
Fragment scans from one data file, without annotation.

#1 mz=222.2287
>40%: 162.0791 | 10-40%: 190.0884 / 120.0784 | <10%: 87.0447

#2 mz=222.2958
>40%: 162.0791 | 10-40%: 190.0884 / 120.0784 | <10%: 87.0447

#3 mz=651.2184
>40%: 348.0905

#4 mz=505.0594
>40%: 188.9838 / 174.9690 | 10-40%: 389.0505 / 238.9764 / 203.9753

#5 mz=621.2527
>40%: 621.2520 | 10-40%: 591.2400 | <10%: 268.0848

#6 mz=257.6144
>40%: 188.0720 | 10-40%: 176.1007 | <10%: 221.1224 / 65.0385

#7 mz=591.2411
>40%: 551.2298 / 461.1786 | 10-40%: 561.2445 / 463.1934

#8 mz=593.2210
>40%: 461.1786 | 10-40%: 463.1934

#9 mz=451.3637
>40%: 140.0730 / 124.0414 | 10-40%: 266.1042 / 248.0927 / 220.0981 / 184.0632 / 167.0353 / 109.0292 | <10%: 451.3604 / 223.0981 / 192.1034 / 140.1721 / 81.0346

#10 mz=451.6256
>40%: 140.0730 | 10-40%: 266.1042 / 109.0292 | <10%: 223.0981

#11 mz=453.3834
>40%: 451.1775 / 140.0730 | 10-40%: 266.1042 / 248.0927 / 184.0632 / 124.0414 | <10%: 451.4087 / 220.0981 / 192.1034 / 167.0353 / 109.0292 / 81.0346

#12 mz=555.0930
>40%: 477.0606 / 335.0330 | 10-40%: 542.0638

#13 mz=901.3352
>40%: 901.3324

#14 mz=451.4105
>40%: 140.0730 / 124.0414 | 10-40%: 266.1042 / 248.0927 / 220.0981 / 184.0632 / 167.0353 / 109.0292 | <10%: 451.4087 / 423.1781 / 223.0981 / 192.1034 / 140.1721 / 81.0346

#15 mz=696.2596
>40%: 579.2389 / 442.1894 / 434.0400 / 417.0363 | 10-40%: 607.0613 | <10%: 357.0281

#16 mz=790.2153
>40%: 746.1900

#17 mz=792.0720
>40%: 730.0051 | 10-40%: 790.2167 / 360.9984 | <10%: 748.1774 / 746.1900 / 745.1074 / 728.0054 / 714.0301

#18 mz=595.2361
>40%: 551.2298 / 461.1786 | 10-40%: 595.2359 / 561.2445 / 463.1934 / 443.1674 | <10%: 491.2076 / 425.1570 / 329.0106 / 258.9858 / 188.1279

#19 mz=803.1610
>40%: 348.1059

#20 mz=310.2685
>40%: 136.0644 | <10%: 284.1153 / 136.1623 / 69.0339

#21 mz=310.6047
>40%: 136.0644 | <10%: 284.1153 / 171.0388 / 136.1623 / 69.0339

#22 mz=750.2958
>40%: 626.1403 | 10-40%: 740.1967 / 442.1894 | <10%: 726.1922 / 696.2080

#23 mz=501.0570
>40%: 302.0084

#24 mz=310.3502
>40%: 136.0644 | 10-40%: 228.0673 | <10%: 136.1623 / 69.0339

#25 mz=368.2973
>40%: 354.1433 / 268.0825 | 10-40%: 137.0239 / 97.0290

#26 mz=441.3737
>40%: 397.2004 | 10-40%: 114.0566 | <10%: 422.1454 / 419.1798 / 404.1353 / 397.3718 / 354.1913 / 350.1233 / 297.1453

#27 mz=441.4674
>40%: 397.2004 | 10-40%: 114.0566 | <10%: 422.1454 / 419.1798 / 404.1353 / 397.3718 / 354.1913 / 350.1233 / 297.1453

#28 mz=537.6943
>40%: 180.0926 | 10-40%: 354.1433 / 268.0825 / 162.0804 | <10%: 180.2038 / 137.0239 / 97.0290

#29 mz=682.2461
>40%: 626.1403 / 593.2222 / 545.1063 / 400.0203 | 10-40%: 586.0955 / 359.0269 / 306.0062 | <10%: 609.0770 / 522.0934 / 514.0517 / 288.1097 / 266.9718

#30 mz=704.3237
>40%: 626.1403 | 10-40%: 441.0111 | <10%: 583.1356

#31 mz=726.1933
>40%: 718.3377 / 626.1403 / 593.2222 / 545.1063 / 364.0349 | 10-40%: 645.1589 / 608.1219 / 586.0955 / 544.0992 / 442.1894 / 306.0062 / 303.0022 / 250.0018 | <10%: 579.2389

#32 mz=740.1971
>40%: 718.3377 / 626.1403 | 10-40%: 442.1894 | <10%: 740.1967 / 726.1922 / 700.3259 / 696.2080 / 583.1356 / 546.2508

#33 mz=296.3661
>40%: 164.0956 | 10-40%: 288.1206 | <10%: 164.2040

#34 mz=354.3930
>40%: 180.0926 | 10-40%: 162.0804 | <10%: 180.2038 / 97.0290

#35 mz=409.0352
>40%: 335.0323 | 10-40%: 307.0372 / 109.9818

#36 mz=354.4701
>40%: 181.2720 / 162.4301

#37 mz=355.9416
>40%: 180.0926 | 10-40%: 354.1433 / 162.0804 | <10%: 180.2038 / 97.0290

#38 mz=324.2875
>40%: 209.0816 / 167.0716 / 111.0447 / 95.0492 | 10-40%: 313.1173 / 293.1079 / 284.1145 / 219.0671 / 194.9697 | <10%: 160.0428 / 139.0398

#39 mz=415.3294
>40%: 315.0994 / 175.0400 | 10-40%: 298.0720 / 270.0768 / 247.9967 | <10%: 415.3286 / 288.0871

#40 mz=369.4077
>40%: 351.1459 / 167.0716 / 95.0492 | 10-40%: 333.1387 / 313.1173 / 298.1077 / 293.1079 / 275.9722 / 209.0816 / 194.9697 | <10%: 219.0671 / 208.9881 / 139.0398

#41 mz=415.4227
>40%: 315.0994 / 175.0400 | 10-40%: 323.0546 / 298.0720 / 270.0768 | <10%: 288.0871

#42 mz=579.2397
>40%: 536.2233 / 439.1720 / 423.0712 / 405.0570 / 378.0389 | 10-40%: 507.2159 / 387.0517 | <10%: 550.1732 / 550.1137 / 447.1937 / 385.2683

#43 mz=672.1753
>40%: 585.3744 | <10%: 284.1857 / 184.1697

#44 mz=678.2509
>40%: 609.2520 / 585.3744 | 10-40%: 621.2521 / 409.0210 | <10%: 678.2483 / 662.2535 / 489.2087 / 439.1720 / 377.9820 / 377.0829 / 362.0067 / 359.1814

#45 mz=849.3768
>40%: 746.1847 / 362.0067 / 278.1603 | 10-40%: 777.2409 / 555.0762

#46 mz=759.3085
>40%: 516.1421

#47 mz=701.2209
>40%: 591.2411 | <10%: 441.1858

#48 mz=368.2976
>40%: 352.1568 / 296.0925 | <10%: 368.2970

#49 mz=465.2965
>40%: 334.0934 / 262.1092 | 10-40%: 422.1828 / 357.1318 / 351.1205 / 109.0291 / 81.0341 | <10%: 385.1426 / 153.0183 / 111.0445

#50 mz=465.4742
>40%: 334.0934 / 266.1049 / 228.0887 / 140.0722 | 10-40%: 457.1869 / 439.1739 / 422.1828 / 357.1318 / 351.1205 / 310.1323 / 248.0929 / 220.0968 / 193.0534 / 109.0291

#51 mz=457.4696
>40%: 334.0934 / 266.1049 / 228.0887 / 140.0722 | 10-40%: 439.1739 / 357.1318 / 351.1205 / 310.1323 / 248.0929 / 220.0968 / 193.0534 / 109.0291 / 81.0341 | <10%: 425.1390

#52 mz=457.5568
>40%: 334.0934 / 266.1049 / 228.0887 / 140.0722 | 10-40%: 439.1739 / 357.1318 / 310.1323 / 248.0929 / 220.0968 / 193.0534 / 109.0291 | <10%: 425.1390 / 340.1042 / 111.0445

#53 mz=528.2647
>40%: 466.1927 / 334.0934 | 10-40%: 422.1828 / 351.1205 | <10%: 470.1530 / 420.9842 / 404.9903

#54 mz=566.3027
>40%: 548.0856 / 530.0744 | 10-40%: 420.9842 / 404.9903 | <10%: 529.0695 / 518.0709 / 502.0778 / 461.0306 / 448.0673 / 447.0018 / 444.0004 / 433.0438 / 422.9977 / 416.9916

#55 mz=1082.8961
>40%: 1033.0055 / 1030.9929 / 720.9232 / 704.9283 | 10-40%: 1029.9841 / 1028.9792 / 1014.9968 | <10%: 1012.9863 / 724.9459 / 707.9441

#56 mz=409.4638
>40%: 391.1890 / 250.1100 | 10-40%: 333.1457 / 293.1149 / 247.9765 / 230.9727 / 220.9544 | <10%: 409.4602 / 398.1249 / 363.1921 / 348.1800 / 325.1064 / 244.9889 / 220.0622

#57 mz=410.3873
>40%: 391.1890 / 250.1100 | 10-40%: 333.1457 / 293.1149 / 247.9765 | <10%: 398.1249 / 363.1921 / 348.1800 / 325.1064 / 220.0622

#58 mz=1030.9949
>40%: 1030.9929 / 720.9232 / 704.9283 | 10-40%: 1028.9792 / 1014.9968 | <10%: 1012.9863 / 724.9459 / 718.9277 / 707.9441

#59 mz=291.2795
>40%: 216.1254 | 10-40%: 207.0300 / 176.0926 / 161.0603 / 115.0400 / 99.0445 | <10%: 284.1159 / 245.0455 / 235.0606 / 217.0506 / 200.0995 / 123.1172 / 102.0917 / 83.0133

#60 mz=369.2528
>40%: 326.9591 / 316.9750 / 298.9643 | 10-40%: 342.9598 / 270.9698 / 232.9846 / 214.9789 / 204.9591 / 176.9640 / 95.0492 | <10%: 362.9763 / 226.9779 / 218.9719 / 206.9732

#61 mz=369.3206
>40%: 326.9591 / 316.9750 / 298.9643 / 288.9800 / 232.9547 | 10-40%: 351.1490 / 342.9598 / 286.9656 / 272.9844 / 270.9698 / 258.9710 / 244.9889 / 230.9727 / 204.9591

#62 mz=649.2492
>40%: 475.1938 | 10-40%: 649.2482 / 635.2421 / 585.3743

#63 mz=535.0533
>40%: 421.9929 / 404.9896

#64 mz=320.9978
>40%: 115.9521

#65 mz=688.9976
>40%: 475.1938 | 10-40%: 653.0228 / 649.2482 / 635.0127 / 607.0178 | <10%: 671.0345 / 668.0091 / 665.9942 / 638.1888 / 623.0139 / 619.0183 / 579.0214 / 551.0154 / 328.9807

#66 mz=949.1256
>40%: 720.9232 / 704.9283 | <10%: 724.9459 / 718.9277 / 707.9441

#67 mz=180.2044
>40%: 160.0766 | 10-40%: 162.1866 / 92.0254

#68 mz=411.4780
>40%: 409.2020 | 10-40%: 391.1890 / 250.1100 | <10%: 409.3750 / 398.1249 / 363.1921 / 333.1457 / 293.1149

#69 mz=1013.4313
>40%: 538.1732 | 10-40%: 1005.4245 | <10%: 1013.4290 / 716.1119 / 536.1762 / 521.1693 / 465.1860

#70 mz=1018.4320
>40%: 538.1732 | 10-40%: 1005.4245 | <10%: 1018.4311 / 1013.4290 / 762.1095 / 716.1119 / 536.1762 / 523.1875 / 521.1693 / 465.1860

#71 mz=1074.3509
>40%: 1018.4311 / 465.1860 | 10-40%: 1059.3453 / 1044.4080 / 1013.4290 / 1008.4469 / 625.2437 / 509.2180 | <10%: 1057.3793

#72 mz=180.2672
>40%: 160.0766 | 10-40%: 92.0254

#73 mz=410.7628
>40%: 409.2020 | 10-40%: 391.1890 / 250.1100 | <10%: 398.1249 / 363.1921 / 333.1457 / 293.1149

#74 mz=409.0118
>40%: 201.9564 / 174.9687

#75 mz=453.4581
>40%: 427.2083 / 355.1975 | 10-40%: 363.1921 / 224.0241 | <10%: 443.1378 / 338.0662 / 278.2446 / 228.1334

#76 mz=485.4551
>40%: 355.1975 / 113.0614 | 10-40%: 467.2513 / 453.1771 / 373.2091 / 243.1391 / 226.1204 / 224.0241 / 67.0545 | <10%: 449.1396 / 435.1642 / 419.9786 / 391.1059 / 361.0965

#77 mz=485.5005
>40%: 355.1975 / 113.0614 | 10-40%: 467.2513 / 373.2091 / 243.1391 / 226.1204 / 224.0241 / 67.0545 | <10%: 449.1396 / 361.0965 / 338.0662 / 228.1334

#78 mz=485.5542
>40%: 355.1975 / 113.0614 | 10-40%: 467.2513 / 453.1771 / 373.2091 / 243.1391 / 226.1204 / 224.0241 / 67.0545 | <10%: 449.1396 / 435.1642 / 419.9786 / 361.0965 / 338.0662

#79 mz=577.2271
>40%: 577.2246 / 445.1830 / 427.1725 | 10-40%: 216.1239 | <10%: 559.2141 / 424.2006 / 271.0368

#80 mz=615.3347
>40%: 577.2246 / 445.1830 | 10-40%: 332.0325 / 288.0432 / 216.1239 | <10%: 577.2917 / 542.0685

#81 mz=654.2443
>40%: 577.2246 / 445.1830 / 427.1725 | 10-40%: 576.0795 / 216.1239 | <10%: 577.2917 / 559.2141 / 453.1738

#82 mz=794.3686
>40%: 650.3683 / 453.1738 | 10-40%: 780.2988

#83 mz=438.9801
>40%: 174.9687 | 10-40%: 306.9745

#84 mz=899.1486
>40%: 538.1732 | <10%: 523.1875 / 521.1693 / 485.2596

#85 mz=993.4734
>40%: 538.1732 | <10%: 716.1119 / 536.1762 / 523.1875 / 521.1693 / 465.1860

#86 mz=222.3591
>40%: 105.0669 / 93.0588

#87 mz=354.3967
>40%: 222.1040 / 162.0808 / 136.0651 | <10%: 222.2298 / 204.0905 / 202.1069 / 87.0447

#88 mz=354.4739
>40%: 222.1040 / 162.0808 | <10%: 222.2298 / 204.0905 / 87.0447

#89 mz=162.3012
>40%: 91.0295 / 81.0447 | 10-40%: 135.1294 / 119.1272 / 65.0135

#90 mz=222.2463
>40%: 105.0669 / 93.0588

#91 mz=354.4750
>40%: 314.1034 | 10-40%: 249.9541
